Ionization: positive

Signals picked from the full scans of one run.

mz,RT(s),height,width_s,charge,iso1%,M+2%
181.924,744,1.2e1,11,-,-,-
108.901,744,5.1e0,9,-,-,-
182.961,745,4.0e1,46,-,-,-
245.877,745,2.2e1,10,-,-,-
188.978,745,5.6e0,7,-,-,-
186.970,747,3.9e1,7,-,-,-
244.879,747,9.2e0,8,-,-,-
267.896,747,8.1e0,11,-,-,-
142.989,748,2.7e1,18,-,-,-
140.950,748,2.2e1,8,-,-,-
484.386,750,1.0e1,12,-,-,-
179.064,750,9.3e0,7,-,-,-
186.976,751,4.2e1,7,-,-,-
100.961,751,2.9e1,10,-,-,-
189.932,751,1.2e1,11,-,-,-
116.970,751,1.1e1,8,-,-,-
185.979,751,1.1e1,7,-,-,-
176.950,751,8.1e0,7,-,-,-
171.151,751,6.0e0,10,-,-,-
380.338,751,5.1e0,6,-,-,-
391.284,752,1.5e1,8,-,-,-
186.922,752,1.1e1,7,-,-,-
174.957,752,1.0e1,11,-,-,-
258.896,752,8.1e0,9,-,-,-
299.082,752,7.7e0,6,-,-,-
391.819,752,7.1e0,5,-,-,-
111.966,753,9.1e0,18,-,-,-
297.078,754,3.2e1,8,-,-,-
245.881,754,2.4e1,9,-,-,-
112.517,754,2.2e1,4,-,-,-
484.386,754,1.0e1,12,-,-,-
254.860,754,9.4e0,17,-,-,-
118.964,754,8.1e0,14,-,-,-
250.861,755,2.2e1,30,-,-,-
119.961,755,1.6e1,27,-,-,-
440.360,755,1.3e1,11,-,-,-
223.062,755,1.2e1,7,-,-,-
371.093,756,3.8e1,7,-,-,-
153.124,756,9.8e0,9,-,-,-
276.046,757,3.4e1,9,-,-,-
219.987,757,1.9e1,8,-,-,-
205.083,758,2.8e1,9,-,-,-
147.946,758,2.7e1,9,-,-,-
381.085,758,2.6e1,7,-,-,-
135.973,758,2.5e1,6,-,-,-
141.985,759,2.5e1,17,-,-,-
284.902,759,1.3e1,5,-,-,-
108.910,759,7.1e0,11,-,-,-
108.515,760,1.9e1,33,-,-,-
141.958,761,4.0e1,24,-,-,-
103.961,761,1.6e1,11,-,-,-
156.990,761,1.0e1,12,-,-,-
108.965,761,8.8e0,16,-,-,-
100.642,761,7.1e0,10,-,-,-
241.882,762,2.6e1,24,-,-,-
154.965,762,2.1e1,22,-,-,-
106.904,762,7.8e0,12,-,-,-
111.518,763,1.6e1,8,-,-,-
391.279,764,1.4e1,11,-,-,-
179.064,764,7.3e0,5,-,-,-
100.432,764,6.9e0,6,-,-,-
281.051,765,1.8e1,9,-,-,-
244.885,765,1.4e1,11,-,-,-
174.965,765,1.2e1,6,-,-,-
283.266,765,9.1e0,9,-,-,-
293.882,766,1.8e1,10,-,-,-
149.932,767,2.5e1,30,-,-,-
223.982,767,1.5e1,16,-,-,-
109.966,767,1.2e1,9,-,-,-
140.949,770,1.9e1,9,-,-,-
184.925,770,1.7e1,7,-,-,-
252.854,770,1.4e1,12,-,-,-
102.010,770,1.3e1,8,-,-,-
110.972,770,6.1e0,11,-,-,-
181.925,771,1.3e1,18,-,-,-
108.908,771,9.1e0,8,-,-,-
108.961,771,6.1e0,10,-,-,-
297.075,772,1.7e1,8,-,-,-
313.905,772,1.3e1,14,-,-,-
170.096,772,4.1e0,8,-,-,-
142.991,773,2.6e1,40,-,-,-
114.958,773,2.1e1,15,-,-,-
313.905,774,1.3e1,14,-,-,-
185.918,774,1.3e1,9,-,-,-
163.961,774,7.1e0,6,-,-,-
128.030,775,1.0e1,30,-,-,-
410.343,775,6.1e0,9,-,-,-
111.520,776,2.9e1,11,-,-,-
112.516,776,2.7e1,11,-,-,-
187.928,776,1.7e1,7,-,-,-
113.012,776,1.7e1,4,-,-,-
109.512,776,1.2e1,14,-,-,-
185.984,776,1.0e1,9,-,-,-
223.988,777,1.6e1,13,-,-,-
147.936,778,2.7e1,12,-,-,-
135.968,778,2.2e1,24,-,-,-
124.962,778,1.2e1,8,-,-,-
100.084,778,7.8e0,10,-,-,-
232.167,778,7.1e0,7,-,-,-
149.021,779,1.8e1,11,-,-,-
291.888,782,2.4e1,15,-,-,-
102.085,782,1.1e1,5,-,-,-
125.966,782,1.0e1,20,-,-,-
186.924,782,1.0e1,10,-,-,-
179.069,782,8.1e0,13,-,-,-
139.985,783,4.2e1,13,-,-,-
100.957,783,3.2e1,67,-,-,-
187.925,783,2.2e1,7,-,-,-
484.374,783,7.1e0,12,-,-,-
140.950,784,1.4e1,12,-,-,-
281.051,784,1.1e1,11,-,-,-
118.958,784,9.8e0,11,-,-,-
135.928,784,8.1e0,12,-,-,-
250.862,785,2.2e1,21,-,-,-
186.980,786,3.8e1,16,-,-,-
106.905,786,9.1e0,6,-,-,-
746.571,786,9.1e0,7,-,-,-
396.327,786,5.1e0,11,-,-,-
252.857,787,1.9e1,11,-,-,-
183.923,788,8.2e0,10,-,-,-
100.954,789,2.0e1,8,-,-,-
124.960,789,1.2e1,9,-,-,-
185.923,790,1.7e1,9,-,-,-
153.954,790,1.1e1,10,-,-,-
189.919,790,7.1e0,7,-,-,-
154.969,791,1.3e1,7,-,-,-
189.931,791,8.4e0,15,-,-,-
158.957,792,1.4e1,6,-,-,-
112.968,792,1.1e1,10,-,-,-
484.383,792,8.5e0,11,-,-,-
100.078,792,7.4e0,8,-,-,-
158.960,793,1.4e1,7,-,-,-
546.394,793,1.0e1,9,-,-,-
106.908,793,7.7e0,12,-,-,-
161.970,793,6.1e0,20,-,-,-
137.963,794,2.0e1,27,-,-,-
187.924,795,2.0e1,6,-,-,-
109.970,795,8.8e0,7,-,-,-
241.881,796,2.2e1,9,-,-,-
181.929,796,1.1e1,12,-,-,-
100.427,796,8.1e0,11,-,-,-
155.968,796,4.1e0,7,-,-,-
156.989,797,1.4e1,8,-,-,-
153.960,797,1.2e1,7,-,-,-
153.125,797,1.1e1,28,-,-,-
124.962,797,9.1e0,5,-,-,-
747.563,797,7.5e0,5,-,-,-
154.964,798,1.8e1,12,-,-,-
109.966,798,7.1e0,9,-,-,-
111.518,799,2.5e1,12,-,-,-
149.935,799,2.5e1,13,-,-,-
142.989,801,2.6e1,15,-,-,-
314.903,802,4.1e0,9,-,-,-
141.956,803,3.8e1,26,-,-,-
185.985,803,9.1e0,14,-,-,-
366.351,803,7.1e0,7,-,-,-
259.882,803,6.1e0,7,-,-,-
102.088,804,1.5e1,3,-,-,-
281.044,804,1.1e1,9,-,-,-
703.540,804,7.9e0,15,-,-,-
284.906,805,2.1e1,17,-,-,-
223.984,805,2.0e1,24,-,-,-
119.959,805,1.7e1,14,-,-,-
159.969,805,8.1e0,9,-,-,-
135.972,806,1.4e1,13,-,-,-
112.513,806,1.1e1,6,-,-,-
528.396,806,8.1e0,8,-,-,-
109.970,806,7.9e0,10,-,-,-
124.959,806,7.1e0,10,-,-,-
185.922,807,1.5e1,8,-,-,-
133.930,807,1.4e1,21,-,-,-
103.957,807,1.3e1,8,-,-,-
100.228,807,6.2e0,6,-,-,-
187.921,808,1.6e1,14,-,-,-
161.966,810,7.1e0,8,-,-,-
282.274,811,2.1e1,5,-,-,-
199.168,811,1.8e1,7,-,-,-
252.855,811,1.7e1,17,-,-,-
112.519,811,1.7e1,6,-,-,-
187.924,811,1.5e1,16,-,-,-
283.269,811,1.5e1,6,-,-,-
188.976,811,8.7e0,8,-,-,-
526.432,812,1.9e1,10,-,-,-
747.567,812,1.2e1,6,-,-,-
834.632,812,6.1e0,8,-,-,-
482.395,813,1.7e1,7,-,-,-
146.956,813,1.2e1,8,-,-,-
106.520,813,7.1e0,10,-,-,-
487.283,814,1.5e1,7,-,-,-
293.882,814,1.4e1,7,-,-,-
103.961,814,1.3e1,12,-,-,-
186.978,815,3.0e1,9,-,-,-
487.302,815,1.6e1,12,-,-,-
286.903,815,7.1e0,10,-,-,-
183.957,816,1.4e1,9,-,-,-
149.019,816,1.4e1,21,-,-,-
179.068,816,1.0e1,20,-,-,-
141.959,817,4.1e1,11,-,-,-
186.981,817,3.4e1,8,-,-,-
111.518,817,2.7e1,13,-,-,-
